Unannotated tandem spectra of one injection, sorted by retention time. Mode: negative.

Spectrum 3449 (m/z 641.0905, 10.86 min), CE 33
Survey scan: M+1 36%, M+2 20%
strong, >15%	94.9971 201.0716 202.0788 203.0868 543.0575
weak, <15%	105.0176 641.0869

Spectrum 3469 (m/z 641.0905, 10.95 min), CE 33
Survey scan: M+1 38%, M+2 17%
strong, >15%	201.0715 202.0788 203.0865 543.0543
weak, <15%	94.9972 105.0177 641.0879

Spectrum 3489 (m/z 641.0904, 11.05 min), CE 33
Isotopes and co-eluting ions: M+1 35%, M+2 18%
strong, >15%	201.0713 202.0788 203.0864 543.0552
weak, <15%	94.9970 641.0914

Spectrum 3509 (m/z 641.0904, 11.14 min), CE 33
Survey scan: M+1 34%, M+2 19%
strong, >15%	201.0714 202.0788 203.0867 543.0576
weak, <15%	94.9973 641.0861

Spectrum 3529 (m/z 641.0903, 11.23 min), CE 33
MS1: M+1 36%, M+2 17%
strong, >15%	201.0706 202.0788 203.0866 543.0580
weak, <15%	94.9971

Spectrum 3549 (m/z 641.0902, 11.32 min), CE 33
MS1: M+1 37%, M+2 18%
strong, >15%	201.0713 202.0788 203.0868 543.0567
weak, <15%	94.9971 641.0941

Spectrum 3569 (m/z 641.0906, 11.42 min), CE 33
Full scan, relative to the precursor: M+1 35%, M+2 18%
strong, >15%	94.9971 201.0714 202.0788 203.0870 543.0555
weak, <15%	105.0180 641.0873

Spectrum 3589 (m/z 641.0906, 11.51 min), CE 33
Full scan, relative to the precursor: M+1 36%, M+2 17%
strong, >15%	94.9973 201.0712 202.0788 203.0865 543.0574
weak, <15%	105.0180

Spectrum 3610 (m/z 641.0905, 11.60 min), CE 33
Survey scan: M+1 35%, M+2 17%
strong, >15%	94.9972 202.0788 203.0866 543.0568
weak, <15%	105.0179 173.0252 201.0712 641.0882

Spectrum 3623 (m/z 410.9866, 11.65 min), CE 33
strong, >15%	59.0138 202.0788 203.0866 246.9813 328.9847
weak, <15%	141.0167 201.0709 394.2823 410.9897

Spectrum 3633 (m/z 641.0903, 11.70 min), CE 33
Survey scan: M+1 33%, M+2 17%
strong, >15%	94.9970 202.0788 203.0864 543.0574
weak, <15%	61.9885 105.0175 173.0239 201.0708 641.0873

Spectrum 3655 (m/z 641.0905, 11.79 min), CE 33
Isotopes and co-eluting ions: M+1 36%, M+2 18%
strong, >15%	94.9971 202.0788 203.0861 543.0563
weak, <15%	173.0253 201.0708 641.0866

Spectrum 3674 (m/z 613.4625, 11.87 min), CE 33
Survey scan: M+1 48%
strong, >15%	202.0788 203.0866 221.1548 222.1580
weak, <15%	201.0709

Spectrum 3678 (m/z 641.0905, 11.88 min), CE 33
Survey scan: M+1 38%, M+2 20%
strong, >15%	94.9972 202.0788 203.0865 543.0568
weak, <15%	173.0254 201.0713 641.0910

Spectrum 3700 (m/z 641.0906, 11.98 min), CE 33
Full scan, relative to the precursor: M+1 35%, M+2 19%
strong, >15%	94.9971 202.0788 203.0863 543.0566
weak, <15%	96.9928 105.0178 201.0718 625.0668

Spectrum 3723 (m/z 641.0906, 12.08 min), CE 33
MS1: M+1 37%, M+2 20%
strong, >15%	94.9971 202.0788 203.0865 543.0569
weak, <15%	93.0018 96.9928 173.0255 641.0906

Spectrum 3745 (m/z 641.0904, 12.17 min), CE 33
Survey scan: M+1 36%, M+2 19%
strong, >15%	94.9970 202.0788 203.0864 543.0560
weak, <15%	105.0177 173.0246 201.0715 641.0870

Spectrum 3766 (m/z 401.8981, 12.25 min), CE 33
strong, >15%	61.9883 146.9659 202.0788 203.0867
weak, <15%	202.0543 231.9436

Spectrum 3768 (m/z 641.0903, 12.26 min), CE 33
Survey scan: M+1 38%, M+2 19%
strong, >15%	94.9970 202.0788 203.0862 543.0560
weak, <15%	105.0177 641.0903

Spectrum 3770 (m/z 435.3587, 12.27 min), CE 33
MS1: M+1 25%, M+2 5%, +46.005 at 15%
strong, >15%	202.0788 203.0865 435.3594
weak, <15%	61.9883 146.9660 201.0714 389.3529

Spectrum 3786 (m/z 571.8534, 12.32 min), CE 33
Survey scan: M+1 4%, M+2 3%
strong, >15%	61.9883 146.9658 202.0788 203.0864
weak, <15%	201.0705 231.9445 401.8992 486.8781

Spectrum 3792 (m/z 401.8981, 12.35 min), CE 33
strong, >15%	61.9884 146.9659 202.0788 203.0867
weak, <15%	231.9439 316.9222

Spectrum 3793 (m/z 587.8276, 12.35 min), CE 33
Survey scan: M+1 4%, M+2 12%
strong, >15%	61.9883 146.9658 202.0788 203.0865
weak, <15%	401.9006

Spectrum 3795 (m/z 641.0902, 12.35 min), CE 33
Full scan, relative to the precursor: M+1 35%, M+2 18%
strong, >15%	94.9974 202.0788 203.0864 543.0563
weak, <15%	96.9930 625.0540 641.0963

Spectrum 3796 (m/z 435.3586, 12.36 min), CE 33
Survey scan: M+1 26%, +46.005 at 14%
strong, >15%	202.0788 203.0862 435.3588
weak, <15%	61.9886 146.9660 389.3539 417.3490

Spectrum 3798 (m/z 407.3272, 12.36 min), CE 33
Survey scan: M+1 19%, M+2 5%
strong, >15%	202.0788 203.0867 407.3261
weak, <15%	361.3231 389.3167

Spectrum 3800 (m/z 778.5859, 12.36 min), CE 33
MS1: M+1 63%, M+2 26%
strong, >15%	61.9884 202.0788 203.0868
weak, <15%	201.0711

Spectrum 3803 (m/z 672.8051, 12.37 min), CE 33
strong, >15%	61.9882 146.9660 202.0788 203.0866
weak, <15%	80.0162 201.0704 401.8965 486.8764

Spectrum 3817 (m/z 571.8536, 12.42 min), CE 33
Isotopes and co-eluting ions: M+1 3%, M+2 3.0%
strong, >15%	61.9883 146.9662 202.0788 203.0865 401.8935
weak, <15%	231.9442 316.9213 486.8759

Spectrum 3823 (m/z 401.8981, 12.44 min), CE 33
strong, >15%	61.9884 146.9660 202.0788 203.0868
weak, <15%	231.9434 316.9217

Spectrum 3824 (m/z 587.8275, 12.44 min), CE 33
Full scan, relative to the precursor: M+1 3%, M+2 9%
strong, >15%	61.9885 146.9661 202.0788 203.0864
weak, <15%	231.9439 316.9225 401.8977 486.8787

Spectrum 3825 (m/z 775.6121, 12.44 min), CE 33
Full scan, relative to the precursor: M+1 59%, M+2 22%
strong, >15%	59.0139 202.0788 203.0865 715.5856
weak, <15%	146.9659

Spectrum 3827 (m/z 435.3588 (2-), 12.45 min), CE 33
strong, >15%	202.0788 203.0865 370.8682 389.3562 435.3595
weak, <15%	61.9885 146.9664 201.0721 371.8709 392.8501 393.8515 417.3461

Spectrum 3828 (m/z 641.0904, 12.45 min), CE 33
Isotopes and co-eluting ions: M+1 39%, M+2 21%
strong, >15%	202.0788 203.0866 543.0571
weak, <15%	61.9886 94.9973 105.0180 133.0129 146.9653 641.0947

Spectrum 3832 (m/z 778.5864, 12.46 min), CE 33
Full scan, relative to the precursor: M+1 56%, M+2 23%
strong, >15%	61.9883 202.0788 203.0867

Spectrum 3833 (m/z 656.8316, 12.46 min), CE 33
strong, >15%	61.9884 146.9662 202.0788 203.0865
weak, <15%	202.0568 231.9438 401.8974 486.8766

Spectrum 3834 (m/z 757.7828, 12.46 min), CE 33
strong, >15%	61.9884 146.9660 202.0788 203.0867
weak, <15%	231.9435

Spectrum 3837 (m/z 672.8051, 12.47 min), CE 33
strong, >15%	61.9884 146.9660 202.0788 203.0866
weak, <15%	231.9430 401.9001 486.8764

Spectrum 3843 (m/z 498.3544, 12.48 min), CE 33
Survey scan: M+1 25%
strong, >15%	61.9884 202.0788 203.0862
weak, <15%	201.0712 416.8870 480.8846

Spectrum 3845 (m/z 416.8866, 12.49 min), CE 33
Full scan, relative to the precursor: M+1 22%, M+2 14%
strong, >15%	202.0788 203.0865 416.8876
weak, <15%	59.0140 314.8741 316.8698 329.2495 334.9381 338.9075 360.1482 398.8699 398.9345

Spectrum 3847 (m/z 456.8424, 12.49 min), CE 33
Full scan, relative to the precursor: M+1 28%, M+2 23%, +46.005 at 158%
strong, >15%	202.0788 203.0865 392.8504
weak, <15%	61.9883 116.9290 201.9069 438.8693 456.8376

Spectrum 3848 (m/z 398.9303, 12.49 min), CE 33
strong, >15%	202.0788 203.0864 334.9393
weak, <15%	61.9887 199.1131 201.0718 298.9176 316.8748 316.9295 338.9106 355.2262 398.9290

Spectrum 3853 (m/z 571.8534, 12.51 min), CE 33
strong, >15%	61.9883 146.9659 202.0788 203.0862 401.8971 486.8776
weak, <15%	231.9439

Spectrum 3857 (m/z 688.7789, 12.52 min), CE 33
strong, >15%	146.9659 202.0788 203.0865
weak, <15%	61.9883 417.8729 502.8522

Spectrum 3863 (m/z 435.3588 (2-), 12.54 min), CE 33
strong, >15%	202.0788 203.0863 370.8671 389.3536 392.8496 435.3589
weak, <15%	146.9648 417.3477

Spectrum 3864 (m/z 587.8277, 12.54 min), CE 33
strong, >15%	61.9883 146.9657 202.0788 203.0866
weak, <15%	231.9437 316.9211 401.8992 486.8739

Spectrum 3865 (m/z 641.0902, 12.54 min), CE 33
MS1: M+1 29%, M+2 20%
strong, >15%	202.0788 203.0862 543.0539
weak, <15%	61.9883 94.9971 202.1031

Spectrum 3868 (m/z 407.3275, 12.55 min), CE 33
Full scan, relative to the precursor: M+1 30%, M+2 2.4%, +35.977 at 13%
strong, >15%	202.0788 203.0863 325.1840 361.3236 407.3310
weak, <15%	61.9887 183.0117 389.3182

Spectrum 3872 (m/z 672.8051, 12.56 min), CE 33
strong, >15%	61.9884 146.9661 202.0788 203.0867
weak, <15%	401.8992 486.8776

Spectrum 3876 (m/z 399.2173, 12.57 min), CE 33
strong, >15%	202.0788 203.0865 334.9391 338.9081 355.2281 399.2196
weak, <15%	199.1144 201.0716 254.9072 255.1754 298.9194 300.9829 311.2376 314.8716 316.8738 316.9258

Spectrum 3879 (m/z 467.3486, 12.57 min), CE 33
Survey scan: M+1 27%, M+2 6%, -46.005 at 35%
strong, >15%	59.0138 202.0788 203.0861 407.3298
weak, <15%	201.0714

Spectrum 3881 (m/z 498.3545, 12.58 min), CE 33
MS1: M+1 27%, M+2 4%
strong, >15%	61.9884 202.0788 203.0862
weak, <15%	415.8333 416.8907 480.8804

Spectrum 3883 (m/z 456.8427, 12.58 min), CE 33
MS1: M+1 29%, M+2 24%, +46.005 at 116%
strong, >15%	202.0788 203.0864 392.8501
weak, <15%	61.9885 456.8395

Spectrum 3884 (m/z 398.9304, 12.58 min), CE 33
strong, >15%	202.0788 203.0865 334.9376 338.9105 355.2275 398.9297
weak, <15%	61.9886 199.1132 218.9770 298.9181 316.8747 316.9288

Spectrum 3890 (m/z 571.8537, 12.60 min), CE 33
strong, >15%	61.9883 146.9661 202.0788 203.0862
weak, <15%	231.9427 401.8981 486.8759

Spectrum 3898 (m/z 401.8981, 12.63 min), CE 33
strong, >15%	61.9883 146.9658 202.0788 203.0867
weak, <15%	231.9432

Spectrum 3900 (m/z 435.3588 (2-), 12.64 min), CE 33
strong, >15%	202.0788 203.0864 370.8668 389.3531 435.3589
weak, <15%	392.8518 417.3471

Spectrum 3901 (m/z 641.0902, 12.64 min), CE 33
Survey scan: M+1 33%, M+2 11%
strong, >15%	202.0788 203.0868 543.0534
weak, <15%	94.9974 173.0244 201.0706 347.0250

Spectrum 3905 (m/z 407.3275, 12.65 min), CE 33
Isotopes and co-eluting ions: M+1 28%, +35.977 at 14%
strong, >15%	202.0788 203.0863 325.1847 361.3197 407.3305
weak, <15%	183.0122 201.0717 202.1030 389.3173

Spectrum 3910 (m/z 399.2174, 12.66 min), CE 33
strong, >15%	202.0788 203.0862 334.9376 355.2271 399.2180
weak, <15%	61.9885 199.1138 218.9753 232.9268 298.9195 316.9296 338.9095 380.8626

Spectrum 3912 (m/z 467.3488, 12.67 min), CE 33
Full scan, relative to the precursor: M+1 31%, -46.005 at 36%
strong, >15%	59.0139 202.0788 203.0868 407.3302
weak, <15%	61.9885

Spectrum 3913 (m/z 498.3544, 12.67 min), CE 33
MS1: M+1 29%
strong, >15%	61.9884 202.0788 203.0868
weak, <15%	416.8893 480.8814

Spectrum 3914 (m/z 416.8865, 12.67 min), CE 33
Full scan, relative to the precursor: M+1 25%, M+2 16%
strong, >15%	202.0788 203.0865 329.2476 360.1473 398.8741 416.8873
weak, <15%	59.0140 314.8719 316.8750 334.9376 338.9113 356.9192

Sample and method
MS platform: Thermo Orbitrap Exploris 120
This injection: run type: pooled QC; chromatography: HILIC; ACQUITY UPLC BEH Amide (150 x 2.1 mm, 1.7 μm); material: Colon
Title: The colon tissues from TIGARf/f mice,DSS-induced TIGARf/f mice,TIGARf/fVil1-Cre mice and DSS-induced TIGARf/fVil1-Cre mice
Repository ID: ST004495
